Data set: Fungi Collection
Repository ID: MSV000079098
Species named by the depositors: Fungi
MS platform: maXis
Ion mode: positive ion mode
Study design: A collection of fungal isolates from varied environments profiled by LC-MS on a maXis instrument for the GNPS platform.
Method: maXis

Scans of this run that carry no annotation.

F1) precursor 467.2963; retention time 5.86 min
m/z: 365.1471; Int: 11,
m/z: 389.2352; Int: 5,
m/z: 464.2744; Int: 11,
m/z: 464.7720; Int: 12,
m/z: 467.2970; Int: 100

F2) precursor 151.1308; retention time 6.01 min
m/z: 120.0812; Int: 22,
m/z: 131.9908; Int: 20,
m/z: 134.0943; Int: 50,
m/z: 135.1034; Int: 100,
m/z: 136.1094; Int: 19

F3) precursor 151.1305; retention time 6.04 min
m/z: 103.0605; Int: 7,
m/z: 107.0734; Int: 8,
m/z: 120.0814; Int: 12,
m/z: 134.0972; Int: 37,
m/z: 135.1044; Int: 100,
m/z: 136.1084; Int: 11

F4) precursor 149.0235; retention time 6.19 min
m/z: 105.9544; Int: 9,
m/z: 106.9532; Int: 8,
m/z: 120.0785; Int: 11,
m/z: 123.9606; Int: 8,
m/z: 132.0009; Int: 5,
m/z: 134.0985; Int: 39,
m/z: 134.9693; Int: 5,
m/z: 135.1036; Int: 100,
m/z: 149.0224; Int: 16

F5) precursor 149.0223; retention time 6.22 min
m/z: 105.9540; Int: 23,
m/z: 133.9549; Int: 31,
m/z: 134.0974; Int: 61,
m/z: 135.1023; Int: 100,
m/z: 136.1100; Int: 12

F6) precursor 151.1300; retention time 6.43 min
m/z: 120.0803; Int: 16,
m/z: 134.0937; Int: 60,
m/z: 134.9354; Int: 8,
m/z: 135.1053; Int: 100,
m/z: 136.1078; Int: 17,
m/z: 151.1336; Int: 37

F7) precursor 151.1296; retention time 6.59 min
m/z: 94.0653; Int: 7,
m/z: 107.0732; Int: 7,
m/z: 120.0817; Int: 14,
m/z: 131.9969; Int: 6,
m/z: 134.0948; Int: 28,
m/z: 135.1037; Int: 100,
m/z: 136.1094; Int: 20,
m/z: 151.1315; Int: 47

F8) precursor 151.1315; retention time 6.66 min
m/z: 106.0629; Int: 8,
m/z: 120.0794; Int: 10,
m/z: 128.0154; Int: 5,
m/z: 134.0984; Int: 32,
m/z: 135.1033; Int: 100,
m/z: 136.1041; Int: 14,
m/z: 148.1387; Int: 8,
m/z: 149.1273; Int: 6

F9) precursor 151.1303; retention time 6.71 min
m/z: 120.0889; Int: 17,
m/z: 133.0784; Int: 9,
m/z: 134.0975; Int: 29,
m/z: 135.1044; Int: 100,
m/z: 136.1048; Int: 9,
m/z: 151.1277; Int: 28

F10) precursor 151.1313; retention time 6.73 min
m/z: 107.0796; Int: 7,
m/z: 108.0832; Int: 7,
m/z: 119.0814; Int: 8,
m/z: 120.0836; Int: 16,
m/z: 121.0328; Int: 10,
m/z: 132.0063; Int: 6,
m/z: 134.0955; Int: 60,
m/z: 135.1057; Int: 100,
m/z: 136.1081; Int: 15,
m/z: 137.1160; Int: 7,
m/z: 151.1320; Int: 26

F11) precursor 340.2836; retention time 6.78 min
m/z: 154.1253; Int: 6,
m/z: 229.0724; Int: 6,
m/z: 263.2104; Int: 13,
m/z: 280.2639; Int: 9,
m/z: 298.2615; Int: 14,
m/z: 298.2843; Int: 26,
m/z: 299.2737; Int: 10,
m/z: 337.1968; Int: 11,
m/z: 340.2813; Int: 100

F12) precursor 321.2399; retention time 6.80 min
m/z: 107.0774; Int: 5,
m/z: 162.9715; Int: 7,
m/z: 180.9727; Int: 5,
m/z: 182.9949; Int: 6,
m/z: 242.9813; Int: 10,
m/z: 319.1904; Int: 4,
m/z: 321.2390; Int: 100

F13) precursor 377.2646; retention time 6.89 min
m/z: 131.0022; Int: 4,
m/z: 133.0119; Int: 3,
m/z: 206.1173; Int: 4,
m/z: 276.9646; Int: 3,
m/z: 319.2045; Int: 3,
m/z: 320.1987; Int: 5,
m/z: 327.1650; Int: 4,
m/z: 337.2013; Int: 8,
m/z: 374.7604; Int: 12,
m/z: 375.2476; Int: 3,
m/z: 377.2651; Int: 100

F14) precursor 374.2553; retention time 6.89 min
m/z: 95.0912; Int: 31,
m/z: 112.0277; Int: 30,
m/z: 112.9906; Int: 12,
m/z: 131.0008; Int: 24,
m/z: 149.0168; Int: 24,
m/z: 195.1937; Int: 18,
m/z: 243.1457; Int: 17,
m/z: 263.2378; Int: 13,
m/z: 319.1754; Int: 35,
m/z: 337.2049; Int: 35,
m/z: 337.2783; Int: 13,
m/z: 374.2519; Int: 100

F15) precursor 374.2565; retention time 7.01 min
m/z: 109.1015; Int: 8,
m/z: 130.9986; Int: 22,
m/z: 163.1515; Int: 7,
m/z: 263.2198; Int: 10,
m/z: 267.1687; Int: 10,
m/z: 319.1717; Int: 42,
m/z: 319.1992; Int: 15,
m/z: 337.2037; Int: 25,
m/z: 374.2582; Int: 100

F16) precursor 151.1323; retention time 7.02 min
m/z: 106.0647; Int: 5,
m/z: 118.0655; Int: 5,
m/z: 120.0816; Int: 11,
m/z: 122.0900; Int: 19,
m/z: 134.0948; Int: 34,
m/z: 135.1047; Int: 100,
m/z: 136.1023; Int: 14,
m/z: 148.1091; Int: 6

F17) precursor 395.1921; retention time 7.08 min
m/z: 159.1219; Int: 5,
m/z: 181.0526; Int: 5,
m/z: 217.0858; Int: 8,
m/z: 261.1287; Int: 6,
m/z: 301.2193; Int: 6,
m/z: 317.1769; Int: 100,
m/z: 318.1511; Int: 9,
m/z: 318.1864; Int: 24,
m/z: 319.1964; Int: 6,
m/z: 333.1665; Int: 7,
m/z: 335.1895; Int: 37,
m/z: 336.1761; Int: 19,
m/z: 393.1755; Int: 6,
m/z: 393.2094; Int: 9,
m/z: 395.1958; Int: 20

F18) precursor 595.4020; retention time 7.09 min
m/z: 195.0784; Int: 3,
m/z: 301.1967; Int: 10,
m/z: 313.2624; Int: 3,
m/z: 317.1774; Int: 100,
m/z: 318.1886; Int: 21,
m/z: 321.1642; Int: 3,
m/z: 335.1924; Int: 33,
m/z: 336.1854; Int: 12,
m/z: 337.2193; Int: 6

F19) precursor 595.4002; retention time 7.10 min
m/z: 301.1955; Int: 15,
m/z: 313.2826; Int: 11,
m/z: 317.1786; Int: 100,
m/z: 318.1820; Int: 23,
m/z: 319.1788; Int: 13,
m/z: 335.1887; Int: 61,
m/z: 336.1930; Int: 14,
m/z: 337.1955; Int: 10,
m/z: 339.2787; Int: 5,
m/z: 577.4660; Int: 7,
m/z: 593.4128; Int: 7

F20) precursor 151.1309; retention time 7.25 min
m/z: 107.0720; Int: 12,
m/z: 108.0721; Int: 7,
m/z: 110.0060; Int: 6,
m/z: 117.0627; Int: 10,
m/z: 120.0788; Int: 24,
m/z: 121.0819; Int: 7,
m/z: 134.0938; Int: 64,
m/z: 135.1026; Int: 100,
m/z: 136.1077; Int: 27,
m/z: 137.1123; Int: 7,
m/z: 151.1304; Int: 43

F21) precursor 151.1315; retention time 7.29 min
m/z: 107.0633; Int: 4,
m/z: 118.0689; Int: 3,
m/z: 120.0824; Int: 8,
m/z: 121.0844; Int: 3,
m/z: 128.0213; Int: 4,
m/z: 134.0964; Int: 29,
m/z: 135.1052; Int: 100,
m/z: 136.1105; Int: 20,
m/z: 148.1082; Int: 6,
m/z: 151.1331; Int: 18

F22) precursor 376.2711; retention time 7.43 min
m/z: 112.0294; Int: 21,
m/z: 130.9971; Int: 9,
m/z: 223.0498; Int: 9,
m/z: 237.1183; Int: 10,
m/z: 244.1508; Int: 16,
m/z: 265.2502; Int: 11,
m/z: 321.2057; Int: 15,
m/z: 326.2326; Int: 18,
m/z: 330.1192; Int: 13,
m/z: 339.2230; Int: 12,
m/z: 339.2782; Int: 9,
m/z: 357.2336; Int: 9,
m/z: 359.2736; Int: 9,
m/z: 376.2703; Int: 100

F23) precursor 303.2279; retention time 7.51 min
m/z: 301.1438; Int: 8,
m/z: 303.2270; Int: 100

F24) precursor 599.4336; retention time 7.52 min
m/z: 242.7934; Int: 2,
m/z: 266.9245; Int: 3,
m/z: 303.2117; Int: 7,
m/z: 304.2249; Int: 2,
m/z: 319.1949; Int: 100,
m/z: 320.1926; Int: 17,
m/z: 320.3063; Int: 2,
m/z: 321.2010; Int: 7,
m/z: 321.2289; Int: 6,
m/z: 321.2787; Int: 3,
m/z: 325.2155; Int: 2,
m/z: 337.2058; Int: 97,
m/z: 338.1033; Int: 2,
m/z: 338.2069; Int: 27,
m/z: 339.2020; Int: 5,
m/z: 355.2075; Int: 8,
m/z: 583.4574; Int: 5,
m/z: 596.5116; Int: 3

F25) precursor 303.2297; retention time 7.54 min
m/z: 293.0089; Int: 4,
m/z: 303.2301; Int: 100

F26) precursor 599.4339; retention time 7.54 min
m/z: 153.0258; Int: 5,
m/z: 198.1583; Int: 3,
m/z: 303.2141; Int: 4,
m/z: 304.2255; Int: 7,
m/z: 317.2221; Int: 3,
m/z: 319.1917; Int: 87,
m/z: 320.1972; Int: 22,
m/z: 321.1989; Int: 8,
m/z: 337.2049; Int: 100,
m/z: 338.2107; Int: 25,
m/z: 339.1828; Int: 4,
m/z: 339.2120; Int: 7,
m/z: 341.1998; Int: 3,
m/z: 355.2160; Int: 6,
m/z: 579.5012; Int: 4,
m/z: 584.4634; Int: 4

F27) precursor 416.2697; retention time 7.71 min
m/z: 319.1862; Int: 88,
m/z: 337.1805; Int: 59,
m/z: 339.2412; Int: 45,
m/z: 416.2690; Int: 100

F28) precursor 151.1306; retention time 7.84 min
m/z: 107.0689; Int: 3,
m/z: 120.0788; Int: 12,
m/z: 121.0820; Int: 6,
m/z: 134.0974; Int: 28,
m/z: 135.1040; Int: 100,
m/z: 136.1092; Int: 6,
m/z: 148.1171; Int: 2,
m/z: 151.1305; Int: 19

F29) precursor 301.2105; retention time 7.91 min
m/z: 153.1132; Int: 3,
m/z: 239.2372; Int: 4,
m/z: 240.2345; Int: 11,
m/z: 257.2470; Int: 8,
m/z: 258.2453; Int: 33,
m/z: 259.2541; Int: 9,
m/z: 276.2565; Int: 11,
m/z: 277.2675; Int: 3,
m/z: 301.2080; Int: 100

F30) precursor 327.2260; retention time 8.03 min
m/z: 125.0989; Int: 12,
m/z: 135.1163; Int: 7,
m/z: 158.1227; Int: 9,
m/z: 164.1574; Int: 7,
m/z: 167.1437; Int: 8,
m/z: 178.1651; Int: 7,
m/z: 182.1553; Int: 11,
m/z: 185.1653; Int: 7,
m/z: 195.1693; Int: 8,
m/z: 247.2388; Int: 15,
m/z: 248.2478; Int: 10,
m/z: 265.2468; Int: 12,
m/z: 266.2532; Int: 24,
m/z: 267.2676; Int: 9,
m/z: 283.2474; Int: 7,
m/z: 284.2725; Int: 12,
m/z: 284.2822; Int: 11,
m/z: 327.2267; Int: 100
